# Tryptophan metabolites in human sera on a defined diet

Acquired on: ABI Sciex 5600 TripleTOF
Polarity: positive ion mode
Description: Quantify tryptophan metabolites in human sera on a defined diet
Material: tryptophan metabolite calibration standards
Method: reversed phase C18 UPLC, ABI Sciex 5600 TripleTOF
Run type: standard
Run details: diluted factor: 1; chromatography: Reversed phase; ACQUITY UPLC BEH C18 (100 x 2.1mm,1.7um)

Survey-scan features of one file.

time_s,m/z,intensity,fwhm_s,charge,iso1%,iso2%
545,262.888,2.6e2,37,-,-,-
568,315.220,6.2e2,14,-,-,-
568,391.336,3.5e2,28,-,-,-
568,205.110,3.1e2,16,-,-,-
568,145.969,3.1e2,18,-,-,-
568,175.996,2.9e2,18,-,-,-
568,303.921,2.8e2,18,-,-,-
575,55.012,3.4e2,23,-,-,-
575,84.003,3.1e2,41,-,-,-
580,69.999,5.9e2,16,-,-,-
582,99.977,7.4e2,23,-,-,-
582,352.357,7.2e2,9,-,-,-
582,303.920,5.6e2,9,-,-,-
582,171.117,5.0e2,9,-,-,-
582,130.062,4.8e2,12,-,-,-
582,237.138,3.6e2,9,-,-,-
582,301.181,3.5e2,23,-,-,-
582,197.100,3.4e2,18,-,-,-
582,181.952,2.9e2,12,-,-,-
582,270.312,2.7e2,16,-,-,-
582,171.016,2.6e2,14,-,-,-
582,165.108,2.6e2,16,-,-,-
582,163.093,2.6e2,14,-,-,-
582,144.118,2.5e2,9,-,-,-
582,187.080,2.5e2,12,-,-,-
591,213.134,3.5e2,14,-,-,-
605,97.973,6.5e2,32,-,-,-
605,142.981,4.0e2,25,-,-,-
605,167.935,3.0e2,30,-,-,-
605,131.981,2.8e2,34,-,-,-
605,225.986,2.7e2,41,-,-,-
605,279.128,2.6e2,25,-,-,-
610,126.975,9.9e2,28,-,-,-
610,114.982,5.7e2,34,-,-,-
610,125.978,4.8e2,7,-,-,-
610,219.200,3.7e2,37,-,-,-
610,258.919,3.4e2,23,-,-,-
610,171.118,3.2e2,25,-,-,-
610,138.001,2.6e2,30,-,-,-
612,69.999,5.9e2,32,-,-,-
614,413.320,2.6e2,30,-,-,-
616,72.942,4.6e2,34,-,-,-
616,97.963,4.4e2,21,-,-,-
616,208.968,3.4e2,48,-,-,-
616,69.049,2.8e2,28,-,-,-
619,96.969,5.0e3,32,-,-,-
619,158.978,4.3e3,32,-,-,-
619,112.966,2.8e3,32,-,-,-
619,130.979,2.5e3,32,-,-,-
619,117.946,2.0e3,25,-,-,-
619,124.977,1.7e3,28,-,-,-
619,98.970,1.6e3,32,-,-,-
619,145.945,1.4e3,25,-,-,-
619,89.947,1.4e3,28,-,-,-
619,115.975,1.3e3,34,-,-,-
619,122.108,1.2e3,32,-,-,-
619,113.973,1.1e3,25,-,-,-
619,186.078,1.0e3,28,-,-,-
619,335.168,9.5e2,30,-,-,-
619,99.976,9.4e2,23,-,-,-
619,128.964,9.1e2,32,-,-,-
619,186.977,8.3e2,32,-,-,-
619,100.965,8.3e2,32,-,-,-
619,149.038,8.2e2,21,-,-,-
619,391.336,7.5e2,18,-,-,-
619,235.198,7.2e2,9,-,-,-
619,157.983,6.9e2,32,-,-,-
619,195.934,6.8e2,34,-,-,-
619,190.954,6.7e2,25,-,-,-
619,136.075,6.2e2,32,-,-,-
619,236.966,5.3e2,37,-,-,-
619,141.002,5.0e2,41,-,-,-
619,145.968,4.9e2,14,-,-,-
619,99.958,4.8e2,21,-,-,-
619,140.082,4.8e2,30,-,-,-
619,138.993,4.8e2,12,-,-,-
619,241.135,4.7e2,18,-,-,-
619,118.097,4.6e2,32,-,-,-
619,90.515,4.5e2,14,-,-,-
619,239.267,4.1e2,7,-,-,-
619,117.970,4.0e2,34,-,-,-
619,156.983,4.0e2,44,-,-,-
619,371.367,3.9e2,16,-,-,-
619,193.145,3.9e2,14,-,-,-
619,101.949,3.8e2,14,-,-,-
619,114.102,3.8e2,23,-,-,-
619,151.090,3.7e2,16,-,-,-
619,371.148,3.4e2,23,-,-,-
619,107.096,3.4e2,11,-,-,-
619,130.062,3.3e2,37,-,-,-
619,136.125,3.3e2,18,-,-,-
619,300.184,3.1e2,25,-,-,-
619,116.982,2.9e2,14,-,-,-
619,250.207,2.8e2,11,-,-,-
619,150.144,2.8e2,18,-,-,-
619,215.915,2.8e2,14,-,-,-
619,241.281,2.8e2,25,-,-,-
619,270.311,2.7e2,14,-,-,-
619,171.016,2.7e2,25,-,-,-
619,125.074,2.6e2,9,-,-,-
619,99.052,2.5e2,12,-,-,-
621,84.004,3.7e2,34,-,-,-
621,70.997,2.7e2,32,-,-,-
626,277.075,4.4e4,9,-,-,-
626,213.170,1.4e3,11,-,-,-
626,236.191,6.0e2,9,-,-,-
626,352.357,5.4e2,30,-,-,-
626,158.016,3.9e2,18,-,-,-
626,313.183,2.6e2,69,-,-,-
630,226.207,1.8e3,14,-,-,-
630,266.205,6.0e2,9,-,-,-
644,274.308,1.1e3,9,-,-,-
646,261.141,5.7e2,16,1,18,-
646,243.914,4.9e2,9,1,16,-
646,161.029,3.7e2,14,-,-,-
646,236.967,3.7e2,39,-,-,-
646,125.976,2.8e2,28,-,-,-
646,194.140,2.7e2,9,-,-,-
646,197.145,2.6e2,25,-,-,-
646,179.126,2.5e2,18,-,-,-
672,195.934,8.0e2,30,-,-,-
672,192.160,2.9e2,11,-,-,-
676,242.314,7.9e2,12,1,19,-
676,84.004,4.1e2,21,-,-,-
676,214.277,3.1e2,7,-,-,-
681,158.978,3.4e3,21,-,-,-
681,149.038,7.6e2,11,1,9,-
681,335.169,6.0e2,14,1,36,-
681,143.974,5.2e2,23,-,-,-
681,239.117,3.9e2,30,-,-,-
681,141.002,3.8e2,41,-,-,-
681,236.197,2.6e2,18,-,-,-
683,310.277,1.1e3,11,-,-,-
683,186.977,9.3e2,11,-,-,-
683,100.965,7.3e2,55,-,-,-
683,141.974,5.5e2,23,-,-,-
683,245.108,3.6e2,11,-,-,-
683,140.083,3.5e2,21,-,-,-
683,209.139,3.4e2,9,-,-,-
683,225.986,3.4e2,18,-,-,-
683,142.981,3.0e2,44,-,-,-
683,135.093,2.7e2,9,-,-,-
683,205.110,2.7e2,21,-,-,-
683,156.982,2.6e2,51,-,-,-
683,220.137,2.6e2,18,-,-,-
692,413.320,4.1e2,60,-,-,-
692,258.918,2.7e2,25,-,-,-
692,270.312,2.5e2,30,-,-,-
699,158.171,2.9e3,9,-,-,-
699,310.278,1.1e3,12,-,-,-
699,69.999,5.9e2,28,-,-,-
699,97.962,3.6e2,12,-,-,-
704,250.208,4.3e3,12,-,-,-
704,228.223,3.0e3,12,1,12,-
704,211.195,6.4e2,12,-,-,-
704,229.226,6.3e2,16,-,-,-
704,193.181,4.3e2,16,-,-,-
704,175.168,3.2e2,18,-,-,-
711,279.129,2.7e2,34,-,-,-
713,145.137,2.7e3,9,-,-,-
713,257.103,2.4e3,9,-,-,-
713,285.102,1.0e3,9,-,-,-
713,274.120,6.1e2,9,-,-,-
713,195.092,5.9e2,7,-,-,-
713,70.996,2.5e2,14,-,-,-
715,221.178,2.9e2,21,-,-,-
720,255.190,5.4e2,14,-,-,-
725,225.174,5.7e2,14,-,-,-
727,171.118,3.0e2,76,-,-,-
731,309.170,1.7e3,14,-,-,-
731,271.222,6.5e2,9,-,-,-
734,245.109,1.8e3,9,1,20,-
734,149.039,1.3e3,12,1,11,-
734,225.136,3.0e2,18,-,-,-
734,209.105,2.7e2,21,-,-,-
736,177.074,5.6e2,14,-,-,-
741,350.300,5.7e2,37,-,-,-
750,80.056,6.9e2,37,1,9,-
750,69.999,6.4e2,30,-,-,-
750,84.003,3.9e2,30,-,-,-
750,55.012,3.8e2,32,-,-,-
750,90.515,3.4e2,21,-,-,-
750,70.996,2.6e2,30,-,-,-
754,69.049,3.3e2,23,-,-,-
754,55.044,3.0e2,18,-,-,-
754,61.044,2.5e2,28,-,-,-
757,239.117,5.1e2,41,-,-,-
757,277.211,3.9e2,14,-,-,-
757,293.209,3.4e2,14,-,-,-
757,139.126,3.4e2,23,-,-,-
757,130.063,3.1e2,32,-,-,-
757,101.973,3.1e2,34,-,-,-
757,235.197,3.0e2,25,-,-,-
757,393.347,3.0e2,14,-,-,-
757,184.906,2.9e2,14,-,-,-
761,351.033,1.4e3,9,-,-,-
761,349.036,1.2e3,9,-,-,-
761,329.048,9.4e2,9,-,-,-
761,327.051,8.8e2,9,-,-,-
761,251.031,6.0e2,9,-,-,-
761,213.171,3.8e2,11,-,-,-
761,353.029,3.0e2,9,-,-,-
777,356.399,1.0e3,9,-,-,-
777,291.193,3.3e2,21,-,-,-
777,269.207,3.2e2,23,-,-,-
782,239.191,3.4e2,28,-,-,-
784,437.251,6.7e3,7,-,-,-
784,135.093,5.0e2,9,-,-,-
784,256.259,4.1e2,11,-,-,-
784,209.214,4.1e2,9,-,-,-
784,119.097,3.8e2,9,-,-,-
787,195.124,2.8e3,18,-,-,-
787,167.088,2.7e3,21,1,15,-
787,196.127,7.0e2,23,-,-,-
791,279.229,3.2e2,9,-,-,-
791,111.127,2.7e2,11,-,-,-
796,186.206,2.6e2,14,-,-,-
798,337.148,2.2e3,7,-,-,-
798,305.195,5.8e2,12,-,-,-
798,173.097,5.5e2,55,-,-,-
798,149.075,4.5e2,12,-,-,-
798,441.356,3.4e2,16,1,31,-
798,236.196,2.8e2,30,-,-,-
798,90.515,2.7e2,11,-,-,-
798,205.109,2.5e2,34,-,-,-
798,279.129,2.5e2,34,-,-,-
800,414.323,8.8e2,16,-,-,-
800,251.195,6.8e2,16,-,-,-
800,307.226,5.4e2,14,-,-,-
800,259.198,4.3e2,11,-,-,-
800,279.194,4.2e2,11,-,-,-
800,235.195,3.0e2,34,-,-,-
805,275.196,1.4e3,7,1,24,-
805,253.210,1.1e3,7,-,-,-
805,197.139,4.1e2,11,-,-,-
814,211.136,5.0e2,12,-,-,-
814,261.168,4.4e2,21,-,-,-
819,223.195,6.1e2,14,-,-,-
819,69.999,4.9e2,11,-,-,-
819,207.198,4.0e2,14,-,-,-
819,84.004,3.6e2,16,-,-,-
819,255.226,3.5e2,11,-,-,-
819,235.197,3.1e2,7,-,-,-
819,70.996,2.6e2,16,-,-,-
823,299.256,3.4e2,14,-,-,-
828,237.214,8.2e2,16,-,-,-
833,251.196,2.7e2,18,-,-,-
837,56.053,3.0e3,9,-,-,-
837,204.162,1.5e3,11,-,-,-
837,67.034,1.4e3,14,-,-,-
837,219.200,1.0e3,9,-,-,-
837,52.021,8.1e2,9,-,-,-
837,55.045,6.8e2,14,-,-,-
837,298.348,6.6e2,16,1,24,-
837,163.129,4.1e2,14,-,-,-
837,265.212,3.5e2,14,-,-,-
842,235.197,1.8e3,9,-,-,-
842,339.258,3.8e2,9,-,-,-
844,124.976,1.0e3,23,-,-,-
844,217.130,7.7e2,32,-,-,-
844,195.124,7.1e2,32,-,-,-
844,167.089,6.5e2,23,1,19,-
844,126.973,6.5e2,51,-,-,-
844,249.215,4.9e2,11,-,-,-
844,239.118,3.7e2,21,-,-,-
844,205.110,3.6e2,21,-,-,-
844,393.346,3.5e2,39,-,-,-
844,429.299,3.5e2,11,-,-,-
844,349.230,3.2e2,39,-,-,-
844,221.142,3.1e2,23,-,-,-
844,226.207,2.9e2,14,-,-,-
844,257.171,2.6e2,28,-,-,-
844,307.194,2.6e2,9,-,-,-
844,442.362,2.6e2,18,-,-,-
844,351.225,2.5e2,14,-,-,-
844,171.119,2.5e2,23,-,-,-
846,124.099,1.1e3,21,-,-,-
846,108.091,9.4e2,18,-,-,-
846,186.079,6.8e2,23,-,-,-
846,173.097,6.2e2,18,1,10,-
846,293.246,5.5e2,14,-,-,-
846,261.162,5.3e2,14,-,-,-
846,100.966,5.1e2,21,-,-,-
846,150.143,4.8e2,25,-,-,-
846,115.975,3.7e2,39,1,17,47
846,90.515,3.7e2,14,-,-,-
846,253.246,3.5e2,18,-,-,-
846,99.977,3.2e2,23,-,-,-
846,123.110,3.2e2,25,-,-,-
846,97.962,3.0e2,14,-,-,-
846,130.063,2.9e2,21,-,-,-
846,140.002,2.6e2,41,-,-,-
846,136.076,2.6e2,23,-,-,-
849,69.999,5.1e2,23,-,-,-
851,365.184,1.7e3,14,-,-,-
851,277.214,1.5e3,16,-,-,-
851,366.188,7.0e2,9,-,-,-
851,161.114,5.8e2,16,-,-,-
851,55.045,5.7e2,11,-,-,-
851,269.242,5.5e2,21,-,-,-
851,203.130,5.1e2,14,-,-,-
851,163.093,4.9e2,16,-,-,-
851,84.004,4.1e2,25,-,-,-
856,313.275,7.2e2,9,-,-,-
858,445.373,7.2e2,14,-,-,-
858,489.406,4.1e2,9,-,-,-
860,335.168,2.0e4,9,1,31,-
860,149.039,4.9e3,9,1,12,-
860,205.110,4.0e3,9,-,-,-
860,91.062,2.6e3,9,-,-,-
860,351.145,1.6e3,7,-,-,-
860,305.195,6.7e2,44,-,-,-
860,321.281,3.1e2,21,-,-,-
865,219.200,1.5e3,11,1,23,-
865,313.183,8.6e2,21,-,-,-
865,269.281,4.3e2,14,-,-,-
865,199.118,2.5e2,46,-,-,-
869,301.179,8.9e3,9,1,19,3
869,413.321,7.2e3,18,1,29,-
869,60.048,3.0e3,352,-,-,-
869,391.335,2.9e3,18,1,31,-
869,279.194,1.7e3,9,-,-,-
869,98.970,1.3e3,9,-,-,-
869,250.208,8.4e2,18,-,-,-
869,69.999,5.1e2,16,-,-,-
869,369.233,4.5e2,11,-,-,-
869,84.004,3.8e2,9,-,-,-
869,284.329,3.1e2,11,-,-,-
869,125.107,2.6e2,28,-,-,-
879,257.279,3.3e2,9,-,-,-
890,219.200,1.2e3,7,-,-,-
890,323.188,2.8e2,25,-,-,-
897,283.260,6.3e2,14,-,-,-
899,163.130,6.7e2,7,-,-,-
902,413.321,6.5e3,21,1,30,7
902,391.335,2.7e3,21,1,30,-
902,149.039,9.6e2,21,-,-,-
902,195.124,5.3e2,23,-,-,-
902,69.999,4.7e2,11,-,-,-
902,436.401,4.3e2,16,-,-,-
902,99.978,3.7e2,21,-,-,-
902,311.220,3.1e2,9,-,-,-
904,441.356,8.4e2,23,1,24,-
904,261.172,6.6e2,14,-,-,-
904,279.193,5.0e2,18,1,26,-
904,429.298,4.6e2,23,-,-,-
904,419.370,3.7e2,28,-,-,-
904,239.118,3.7e2,39,-,-,-
904,205.110,3.6e2,11,-,-,-
904,115.975,3.6e2,21,-,-,-
904,241.134,3.0e2,9,-,-,-
904,300.183,2.5e2,18,-,-,-
906,341.350,2.6e2,16,-,-,-
911,265.285,3.2e2,28,-,-,-
913,283.298,4.6e2,18,-,-,-
925,315.215,1.3e3,14,1,29,-
925,117.081,3.8e2,9,-,-,-
927,309.243,5.0e3,7,-,-,-
927,413.321,5.0e3,9,1,43,9
927,199.192,7.7e2,9,-,-,-
927,111.127,7.6e2,7,-,-,-
927,279.193,6.0e2,9,-,-,-
927,195.125,5.2e2,9,-,-,-
927,321.281,4.3e2,16,-,-,-
927,337.203,3.3e2,21,-,-,-
927,281.282,3.0e2,16,-,-,-
927,385.359,3.0e2,21,-,-,-
927,380.295,2.7e2,9,-,-,-
927,419.372,2.6e2,21,-,-,-
929,69.999,3.5e2,11,-,-,-
929,84.003,3.0e2,11,-,-,-
929,55.010,2.7e2,23,-,-,-
938,473.408,1.2e3,9,1,24,-
938,429.375,9.3e2,9,-,-,-
938,468.452,3.1e2,9,-,-,-
948,449.210,2.9e2,14,-,-,-
952,297.279,4.1e2,18,-,-,-
959,415.329,3.1e2,23,-,-,-
961,285.313,2.9e2,16,-,-,-
964,359.361,5.3e2,23,-,-,-
966,341.348,7.8e2,21,1,28,-
973,255.227,1.7e3,7,-,-,-
975,255.729,1.2e3,9,-,-,-
980,55.045,7.3e2,32,-,-,-
982,218.134,2.8e2,25,-,-,-
984,80.055,8.4e2,23,-,-,-
984,195.124,5.6e2,80,1,21,-
984,436.400,3.9e2,21,-,-,-
984,115.975,3.4e2,41,-,-,-
984,61.044,2.9e2,32,-,-,-
989,413.320,6.8e3,18,-,-,-
989,56.053,3.3e3,23,1,4,-
989,122.108,3.0e3,21,1,14,-
989,391.335,2.9e3,18,-,-,-
989,67.034,1.5e3,23,-,-,-
989,68.017,1.4e3,21,-,-,-
989,124.099,1.2e3,28,1,12,-
989,108.090,1.1e3,21,1,10,-
989,124.976,9.8e2,30,-,-,-
989,98.970,9.7e2,28,-,-,-
